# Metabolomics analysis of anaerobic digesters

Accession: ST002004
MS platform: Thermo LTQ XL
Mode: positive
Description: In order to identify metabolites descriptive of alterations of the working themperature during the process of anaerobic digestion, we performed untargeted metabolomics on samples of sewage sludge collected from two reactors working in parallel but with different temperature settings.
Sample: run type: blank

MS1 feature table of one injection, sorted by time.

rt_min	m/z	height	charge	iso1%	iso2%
2.71	326.068	1.5e4	-	-	-
2.71	168.069	5.0e3	-	-	-
2.72	79.988	1.5e4	-	-	-
2.74	60.044	3.7e5	-	-	-
2.74	382.028	6.5e3	-	-	-
2.74	189.052	5.3e3	-	-	-
2.75	288.120	6.4e3	-	-	-
2.79	289.112	7.4e3	-	-	-
2.79	82.052	6.5e3	-	-	-
2.82	60.044	3.7e5	-	-	-
2.82	88.075	3.1e5	-	-	-
2.82	95.024	6.1e3	-	-	-
2.82	399.999	5.7e3	-	-	-
2.83	408.368	6.5e3	-	-	-
2.83	239.149	6.1e3	-	-	-
2.85	88.075	2.8e5	1	3	-
2.85	512.414	6.9e3	-	-	-
2.86	164.110	2.2e5	1	5	3
2.86	146.980	3.2e4	-	-	-
2.86	239.106	5.6e3	-	-	-
2.86	79.029	5.4e3	-	-	-
2.88	372.347	8.5e3	-	-	-
2.89	288.117	1.0e4	-	-	-
2.89	711.071	5.5e3	-	-	-
2.91	206.024	8.1e3	-	-	-
2.91	419.276	7.3e3	-	-	-
2.93	88.075	3.1e5	-	-	-
2.93	286.107	1.4e4	-	-	-
2.93	326.068	1.3e4	-	-	-
2.93	354.285	5.1e3	-	-	-
2.94	391.224	6.2e3	-	-	-
2.94	100.112	4.9e3	-	-	-
2.96	286.098	6.7e3	-	-	-
2.97	81.044	9.8e3	-	-	-
2.97	165.113	8.3e3	-	-	-
2.97	377.326	6.0e3	-	-	-
2.99	74.096	4.8e4	-	-	-
3.00	286.126	6.2e3	-	-	-
3.02	325.073	1.5e4	-	-	-
3.02	286.105	1.3e4	-	-	-
